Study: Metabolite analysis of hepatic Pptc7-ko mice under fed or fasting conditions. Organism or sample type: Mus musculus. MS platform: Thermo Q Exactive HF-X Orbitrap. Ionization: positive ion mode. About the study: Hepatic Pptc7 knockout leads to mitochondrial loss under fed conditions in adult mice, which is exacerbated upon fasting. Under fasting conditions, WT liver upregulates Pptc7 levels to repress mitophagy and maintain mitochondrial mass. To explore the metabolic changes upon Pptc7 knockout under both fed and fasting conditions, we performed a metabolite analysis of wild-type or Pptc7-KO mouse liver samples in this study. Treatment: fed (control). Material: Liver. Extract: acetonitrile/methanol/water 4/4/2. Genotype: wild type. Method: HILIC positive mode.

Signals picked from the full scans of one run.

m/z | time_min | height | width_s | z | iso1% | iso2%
116.1071 | 9.86 | 5.5e5 | 34 | - | - | -
129.1022 | 9.86 | 4.0e5 | 39 | - | - | -
143.0813 | 9.87 | 8.8e5 | 6 | - | - | -
978.3189 | 9.87 | 5.4e5 | 3 | 1 | 42 | -
221.0030 | 9.88 | 6.7e5 | 6 | - | - | -
233.9145 | 9.88 | 5.0e5 | 8 | - | - | -
235.9126 | 9.88 | 4.6e5 | 8 | - | - | -
124.0869 | 9.89 | 1.1e6 | 6 | - | - | -
190.0254 | 9.89 | 7.6e5 | 4 | - | - | -
101.0713 | 9.89 | 5.8e5 | 22 | - | - | -
976.3037 | 9.89 | 4.9e5 | 3 | 1 | 44 | -
153.0326 | 9.90 | 5.7e5 | 5 | - | - | -
105.0373 | 9.90 | 3.3e5 | 8 | - | - | -
261.1441 | 9.92 | 1.0e6 | 5 | - | - | -
974.2879 | 9.92 | 3.2e5 | 3 | 1 | 47 | -
176.1642 | 9.93 | 6.3e5 | 17 | - | - | -
722.5089 | 9.93 | 6.0e5 | 31 | - | - | -
708.5112 | 9.93 | 4.8e5 | 23 | - | - | -
159.0650 | 9.93 | 4.2e5 | 5 | - | - | -
460.2686 | 9.93 | 3.9e5 | 19 | 1 | 29 | -
111.0555 | 9.93 | 3.3e5 | 17 | - | - | -
157.1697 | 9.93 | 3.1e5 | 30 | - | - | -
364.8530 | 9.94 | 8.2e5 | 10 | 2 | 56 | -
230.2475 | 9.94 | 5.8e5 | 37 | - | - | -
473.2640 | 9.94 | 4.8e5 | 34 | 1 | 29 | -
288.2527 | 9.94 | 3.4e5 | 26 | - | - | -
269.0391 | 9.95 | 1.8e6 | 4 | 1 | 8 | -
186.1122 | 9.95 | 6.6e5 | 6 | 1 | 9 | -
140.0105 | 9.95 | 5.8e5 | 4 | - | - | -
173.0207 | 9.95 | 5.0e5 | 5 | - | - | -
145.0970 | 9.95 | 4.3e5 | 12 | - | - | -
98.9845 | 9.95 | 4.2e5 | 4 | - | - | -
359.1030 | 9.96 | 1.9e6 | 4 | 1 | 12 | -
132.0767 | 9.98 | 2.5e6 | 4 | 1 | 3 | -
808.1451 | 9.98 | 1.4e6 | 4 | 1 | 34 | 10
157.0606 | 9.98 | 9.9e5 | 16 | 1 | 6 | -
157.0970 | 9.98 | 8.8e5 | 5 | 1 | 7 | -
381.0848 | 9.98 | 5.7e5 | 4 | - | - | -
830.1266 | 9.98 | 4.4e5 | 4 | 1 | 35 | -
136.0616 | 9.99 | 3.7e6 | 5 | 1 | 5 | -
148.0966 | 9.99 | 2.7e6 | 5 | 1 | 6 | -
189.1230 | 9.99 | 2.7e6 | 4 | 1 | 10 | -
315.1081 | 9.99 | 9.3e5 | 3 | 1 | 16 | -
610.0914 | 9.99 | 9.1e5 | 4 | 1 | 21 | -
291.0210 | 9.99 | 9.0e5 | 4 | 1 | 7 | -
211.1049 | 9.99 | 8.4e5 | 4 | 1 | 12 | -
828.5496 | 9.99 | 5.4e5 | 3 | 1 | 50 | -
781.5541 | 9.99 | 4.7e5 | 3 | - | - | -
241.0292 | 9.99 | 4.4e5 | 7 | - | - | -
364.1167 | 9.99 | 3.9e5 | 5 | - | - | -
84.0813 | 9.99 | 3.4e5 | 6 | - | - | -
117.0660 | 9.99 | 2.9e5 | 4 | - | - | -
146.0809 | 10.00 | 3.7e6 | 5 | 1 | 7 | -
273.1075 | 10.00 | 1.6e6 | 6 | 1 | 11 | -
100.0760 | 10.00 | 4.1e5 | 5 | - | - | -
124.0869 | 10.02 | 9.8e5 | 8 | - | - | -
69.0453 | 10.02 | 4.3e5 | 36 | - | - | -
368.0938 | 10.03 | 2.0e6 | 4 | 1 | 15 | 9
248.1852 | 10.03 | 1.6e6 | 5 | 1 | 12 | -
100.0873 | 10.03 | 8.0e5 | 15 | - | - | -
768.5315 | 10.03 | 4.5e5 | 9 | - | - | -
390.0756 | 10.03 | 3.8e5 | 4 | - | - | -
120.0808 | 10.03 | 3.6e5 | 32 | - | - | -
305.0465 | 10.04 | 1.0e6 | 4 | 1 | 8 | -
147.0472 | 10.04 | 2.9e5 | 6 | - | - | -
190.1183 | 10.05 | 1.1e6 | 4 | - | - | -
420.0145 | 10.05 | 3.4e5 | 4 | - | - | -
164.0737 | 10.05 | 3.2e5 | 6 | - | - | -
138.0579 | 10.06 | 1.5e6 | 4 | - | - | -
144.0653 | 10.06 | 6.6e5 | 6 | - | - | -
97.0764 | 10.06 | 4.2e5 | 38 | - | - | -
358.2216 | 10.06 | 3.8e5 | 5 | - | - | -
298.1866 | 10.06 | 2.9e5 | 2 | - | - | -
161.0918 | 10.07 | 2.6e6 | 3 | 1 | 7 | -
127.0501 | 10.07 | 2.1e6 | 4 | - | - | -
246.0214 | 10.07 | 1.2e6 | 10 | - | - | -
307.0952 | 10.07 | 6.2e5 | 4 | - | - | -
147.0220 | 10.07 | 4.5e5 | 3 | - | - | -
302.0865 | 10.08 | 3.4e6 | 4 | 1 | 17 | -
134.0810 | 10.08 | 2.9e6 | 4 | - | - | -
212.0947 | 10.08 | 2.7e6 | 28 | - | - | -
234.0766 | 10.08 | 2.0e6 | 3 | - | - | -
189.0303 | 10.08 | 1.5e6 | 7 | - | - | -
162.0758 | 10.08 | 9.9e5 | 13 | - | - | -
330.0093 | 10.08 | 5.9e5 | 8 | - | - | -
780.5501 | 10.09 | 8.6e5 | 5 | 1 | 52 | -
648.0612 | 10.09 | 7.9e5 | 6 | - | - | -
163.9775 | 10.09 | 6.3e5 | 7 | - | - | -
128.0705 | 10.09 | 3.5e5 | 33 | - | - | -
539.0210 | 10.09 | 3.5e5 | 5 | - | - | -
273.0179 | 10.10 | 6.6e5 | 5 | - | - | -
149.9995 | 10.10 | 5.6e5 | 7 | - | - | -
413.9971 | 10.10 | 5.4e5 | 8 | - | - | -
395.0243 | 10.10 | 4.3e5 | 4 | - | - | -
125.6763 | 10.11 | 1.3e6 | 5 | - | - | -
126.3689 | 10.11 | 1.2e6 | 5 | - | - | -
699.5770 | 10.11 | 7.7e5 | 4 | - | - | -
168.0449 | 10.11 | 6.9e5 | 6 | - | - | -
824.5910 | 10.11 | 6.1e5 | 3 | 2 | 54 | -
270.0097 | 10.11 | 5.9e5 | 7 | - | - | -
697.0996 | 10.11 | 5.8e5 | 4 | - | - | -
768.1200 | 10.11 | 5.0e5 | 2 | - | - | -
887.0993 | 10.11 | 3.0e5 | 5 | - | - | -
813.6015 | 10.12 | 9.3e5 | 4 | 2 | 68 | -
688.5864 | 10.12 | 7.9e5 | 4 | 1 | 54 | -
876.6084 | 10.12 | 6.7e5 | 2 | - | - | -
80.9643 | 10.12 | 5.4e5 | 5 | - | - | -
630.0733 | 10.12 | 5.1e5 | 4 | - | - | -
938.6150 | 10.12 | 5.1e5 | 4 | 1 | 83 | -
505.0569 | 10.12 | 4.9e5 | 4 | - | - | -
884.6205 | 10.12 | 3.6e5 | 3 | - | - | -
762.0845 | 10.12 | 2.8e5 | 4 | - | - | -
518.0918 | 10.13 | 2.4e6 | 4 | 1 | 13 | 18
127.0188 | 10.14 | 3.1e6 | 6 | - | - | -
149.0377 | 10.14 | 1.1e6 | 6 | - | - | -
393.0769 | 10.14 | 8.6e5 | 4 | - | - | -
203.9686 | 10.14 | 7.5e5 | 3 | - | - | -
168.0478 | 10.14 | 7.5e5 | 5 | - | - | -
130.0220 | 10.14 | 4.6e5 | 5 | - | - | -
230.0441 | 10.14 | 4.2e5 | 8 | - | - | -
204.3125 | 10.15 | 3.1e6 | 3 | - | - | -
204.2751 | 10.15 | 7.1e5 | 4 | - | - | -
203.4106 | 10.16 | 1.2e6 | 7 | - | - | -
204.8388 | 10.16 | 1.1e6 | 7 | - | - | -
788.1313 | 10.16 | 6.8e5 | 2 | - | - | -
126.0549 | 10.17 | 2.0e6 | 8 | - | - | -
413.0888 | 10.17 | 2.0e6 | 4 | - | - | -
663.1176 | 10.17 | 1.6e6 | 3 | - | - | -
538.1033 | 10.17 | 6.4e5 | 2 | - | - | -
275.0688 | 10.17 | 5.6e5 | 4 | - | - | -
295.1285 | 10.17 | 5.4e5 | 5 | - | - | -
139.1228 | 10.17 | 4.2e5 | 14 | - | - | -
310.1126 | 10.17 | 3.7e5 | 4 | - | - | -
145.0493 | 10.18 | 3.7e6 | 8 | 1 | 8 | -
226.1047 | 10.18 | 3.6e6 | 4 | - | - | -
144.1017 | 10.18 | 3.2e6 | 8 | - | - | -
372.0828 | 10.18 | 2.8e6 | 3 | - | - | -
100.1119 | 10.18 | 4.9e5 | 5 | - | - | -
825.1693 | 10.18 | 4.0e5 | 4 | - | - | -
146.0922 | 10.18 | 4.0e5 | 8 | - | - | -
102.0915 | 10.19 | 9.4e5 | 12 | - | - | -
783.5691 | 10.19 | 3.2e5 | 11 | - | - | -
128.0704 | 10.19 | 2.8e5 | 5 | - | - | -
199.0009 | 10.19 | 2.8e5 | 21 | - | - | -
861.1595 | 10.20 | 6.2e5 | 3 | - | - | -
366.1322 | 10.20 | 5.9e5 | 4 | - | - | -
804.5498 | 10.20 | 5.3e5 | 8 | - | - | -
272.0596 | 10.20 | 3.1e5 | 4 | - | - | -
575.1411 | 10.21 | 3.5e6 | 4 | 1 | 22 | 11
168.0323 | 10.21 | 3.3e6 | 5 | - | - | -
148.0966 | 10.21 | 2.3e6 | 4 | - | - | -
161.0918 | 10.21 | 1.4e6 | 3 | - | - | -
367.1491 | 10.21 | 1.4e6 | 4 | - | - | -
596.0765 | 10.21 | 1.4e6 | 4 | - | - | -
252.0534 | 10.21 | 1.2e6 | 5 | - | - | -
332.0379 | 10.21 | 9.6e5 | 5 | - | - | -
282.0997 | 10.21 | 7.4e5 | 5 | - | - | -
597.1233 | 10.21 | 7.3e5 | 4 | - | - | -
271.0670 | 10.21 | 6.1e5 | 4 | - | - | -
596.2166 | 10.21 | 5.8e5 | 3 | - | - | -
160.1079 | 10.21 | 5.6e5 | 4 | - | - | -
680.4792 | 10.21 | 5.4e5 | 32 | - | - | -
722.1376 | 10.21 | 4.8e5 | 4 | - | - | -
326.0302 | 10.21 | 4.3e5 | 5 | - | - | -
144.0653 | 10.21 | 3.3e5 | 5 | - | - | -
700.1556 | 10.21 | 3.1e5 | 3 | - | - | -
84.0812 | 10.21 | 3.1e5 | 5 | - | - | -
164.0915 | 10.21 | 2.9e5 | 3 | - | - | -
203.9321 | 10.22 | 2.2e6 | 4 | - | - | -
204.3111 | 10.22 | 2.1e6 | 2 | - | - | -
610.9750 | 10.22 | 1.9e6 | 2 | - | - | -
332.9555 | 10.22 | 1.9e6 | 2 | - | - | -
140.0680 | 10.22 | 1.7e6 | 15 | - | - | -
479.9523 | 10.22 | 1.7e6 | 2 | - | - | -
188.1026 | 10.22 | 1.4e6 | 4 | - | - | -
346.2219 | 10.22 | 1.1e6 | 5 | - | - | -
626.9490 | 10.22 | 9.5e5 | 4 | - | - | -
806.5667 | 10.22 | 8.6e5 | 4 | 1 | 52 | -
156.0418 | 10.22 | 7.8e5 | 7 | - | - | -
201.9333 | 10.22 | 7.0e5 | 7 | - | - | -
782.5662 | 10.22 | 6.8e5 | 13 | - | - | -
828.5495 | 10.22 | 6.1e5 | 7 | 1 | 54 | -
117.0660 | 10.22 | 5.9e5 | 4 | - | - | -
297.1051 | 10.22 | 5.2e5 | 2 | - | - | -
760.5810 | 10.22 | 4.6e5 | 4 | - | - | -
495.9261 | 10.22 | 4.6e5 | 4 | - | - | -
759.5704 | 10.22 | 4.5e5 | 10 | - | - | -
781.5527 | 10.22 | 4.5e5 | 8 | - | - | -
757.9705 | 10.22 | 3.9e5 | 5 | - | - | -
275.1231 | 10.22 | 3.4e5 | 4 | - | - | -
348.0119 | 10.22 | 3.2e5 | 4 | - | - | -
81.0452 | 10.23 | 1.2e6 | 5 | - | - | -
122.0713 | 10.23 | 9.7e5 | 3 | - | - | -
199.9990 | 10.23 | 2.9e5 | 15 | - | - | -
225.2069 | 10.24 | 1.0e6 | 30 | 1 | 14 | -
318.2997 | 10.24 | 3.2e5 | 31 | - | - | -
139.0177 | 10.24 | 2.8e5 | 27 | - | - | -
663.4527 | 10.25 | 3.1e6 | 31 | 1 | 44 | -
134.1174 | 10.25 | 3.1e6 | 20 | 1 | 7 | -
222.0546 | 10.25 | 1.7e6 | 29 | 1 | 8 | -
